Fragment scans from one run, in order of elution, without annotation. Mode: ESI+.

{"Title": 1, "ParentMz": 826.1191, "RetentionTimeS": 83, "peak_list": [[146.0598, 2], [188.0710, 25], [189.0731, 2], [205.0974, 14], [206.1055, 2], [540.0184, 2], [622.0291, 100], [623.0342, 12]]}

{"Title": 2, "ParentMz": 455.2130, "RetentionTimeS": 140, "peak_list": [[116.0712, 11], [120.0828, 4], [122.0615, 3], [145.0608, 4], [161.0715, 3], [195.0778, 78], [196.0806, 4], [223.0721, 100], [224.0768, 14], [232.1483, 6], [294.1440, 13], [322.1418, 6]]}

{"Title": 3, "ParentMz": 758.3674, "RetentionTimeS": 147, "peak_list": [[138.0539, 7], [140.0681, 9], [169.0592, 5], [186.0850, 10], [217.0806, 6], [242.1498, 8], [274.0982, 5], [283.1405, 9], [284.1395, 5], [291.1307, 6], [355.1729, 5], [370.1624, 7], [371.1605, 9], [371.1902, 10], [388.1837, 100], [389.1873, 16], [499.2189, 9], [517.2175, 7], [653.3254, 7], [758.3701, 23]]}

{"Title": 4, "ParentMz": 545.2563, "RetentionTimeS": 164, "peak_list": [[70.0663, 10], [116.0755, 8], [127.0890, 6], [155.0825, 10], [159.0914, 32], [169.1313, 8], [173.0571, 9], [183.1563, 7], [185.1651, 10], [187.1427, 30], [201.1246, 6], [212.1025, 7], [215.1385, 10], [229.1550, 100], [230.1576, 16], [241.1913, 6], [242.0773, 11], [260.0858, 6], [286.1747, 11], [315.1690, 6], [329.1830, 16], [330.1840, 6], [400.2544, 7], [428.2488, 7], [440.2079, 7]]}

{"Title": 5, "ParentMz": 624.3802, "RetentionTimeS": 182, "peak_list": [[70.0664, 1], [86.0979, 1], [126.0555, 5], [167.1188, 2], [195.1135, 6], [199.1823, 2], [203.1033, 11], [204.1075, 1], [227.1759, 2], [289.9442, 1], [300.1563, 24], [301.1595, 4], [331.9532, 2], [351.9608, 1], [393.9731, 3], [397.2085, 43], [398.2117, 8], [399.2136, 1], [413.9782, 2], [415.9738, 2], [455.9897, 3], [475.9949, 3], [477.9897, 5], [540.0070, 12], [541.0097, 1], [558.0174, 4], [622.0291, 100]]}

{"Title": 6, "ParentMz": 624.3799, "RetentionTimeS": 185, "peak_list": [[126.0556, 2], [167.1183, 1], [195.1136, 3], [199.1808, 2], [203.1032, 6], [227.1768, 2], [300.1563, 14], [301.1601, 2], [331.9540, 1], [393.9727, 2], [397.2090, 26], [398.2121, 5], [399.2139, 1], [413.9767, 2], [415.9733, 1], [455.9880, 2], [475.9957, 2], [477.9904, 4], [540.0065, 11], [541.0110, 2], [558.0184, 4], [622.0295, 100]]}

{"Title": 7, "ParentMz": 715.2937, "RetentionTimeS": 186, "peak_list": [[120.0814, 88], [121.0837, 11], [136.0758, 20], [138.0532, 5], [201.1258, 5], [203.0690, 16], [203.1040, 100], [204.1070, 8], [350.1331, 55], [351.1383, 14], [366.1664, 13], [468.1994, 8], [485.2052, 8], [513.1977, 12], [514.2091, 6]]}

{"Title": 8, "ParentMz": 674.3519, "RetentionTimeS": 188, "peak_list": [[70.0684, 2], [126.0552, 2], [133.0625, 3], [169.1330, 2], [173.0940, 3], [185.0945, 6], [195.1153, 2], [220.0930, 4], [233.1649, 7], [261.1588, 6], [282.1456, 3], [299.1381, 3], [299.1810, 2], [300.1345, 3], [300.1590, 4], [301.1579, 2], [317.1457, 19], [318.1488, 4], [396.1862, 2], [397.1729, 10], [398.1741, 3], [414.2004, 100], [415.2018, 16], [416.2008, 2], [513.2719, 2], [525.0519, 2], [546.2419, 2], [674.3611, 4]]}

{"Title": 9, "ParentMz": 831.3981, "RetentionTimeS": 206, "peak_list": [[185.0889, 8], [201.1251, 9], [212.1035, 23], [229.1310, 14], [243.1108, 8], [288.1592, 7], [299.1335, 7], [315.1463, 11], [316.1344, 13], [316.1613, 13], [333.1547, 27], [340.1619, 39], [341.1650, 7], [427.1951, 12], [447.1982, 7], [516.2717, 8], [527.2234, 16], [528.2249, 7], [544.2486, 100], [545.2543, 22], [609.2960, 8], [610.2878, 7], [627.3149, 20], [628.3243, 7], [631.2838, 31], [632.2866, 9], [814.3723, 9], [831.3943, 47]]}

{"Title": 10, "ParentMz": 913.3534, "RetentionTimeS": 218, "peak_list": [[110.0727, 4], [212.1230, 1], [257.1418, 7], [258.1451, 2], [285.1351, 14], [286.1424, 4], [388.1422, 5], [400.1673, 2], [418.1761, 3], [445.1581, 1], [502.1864, 1], [547.2361, 1], [549.2565, 2], [561.2280, 1], [571.2140, 2], [589.2272, 5], [674.3018, 1], [674.3519, 1], [684.2913, 3], [696.3552, 2], [702.3064, 6], [703.3035, 1], [815.3824, 4], [831.3929, 1], [833.3976, 100], [834.3994, 51], [835.3971, 16], [836.4030, 4]]}

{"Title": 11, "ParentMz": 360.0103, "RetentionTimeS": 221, "peak_list": [[86.0973, 100], [87.1007, 7], [101.0734, 2], [132.1017, 6], [145.0993, 2], [146.1189, 2], [187.1426, 9], [199.1805, 49], [200.1842, 8], [227.1751, 9], [245.1867, 14]]}

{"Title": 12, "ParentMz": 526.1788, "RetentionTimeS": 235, "peak_list": [[86.0974, 8], [110.0704, 7], [120.0787, 11], [145.1003, 6], [156.0758, 6], [214.9579, 6], [229.1532, 10], [352.0664, 7], [369.1721, 7], [371.2308, 5], [387.1825, 8], [405.2067, 6], [411.2052, 5], [423.2058, 11], [437.1283, 5], [467.1414, 7], [485.1512, 62], [486.1538, 9], [487.1524, 6], [503.1609, 100], [504.1644, 26], [505.1616, 14], [521.1747, 20]]}

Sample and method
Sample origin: Acinonyx jubatus
Instrument: maXis
This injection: treatment: pre-transition diet; health: healthy; material: feces
Data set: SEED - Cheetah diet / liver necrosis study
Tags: cheetah, liver, diet, food, fecal
MassIVE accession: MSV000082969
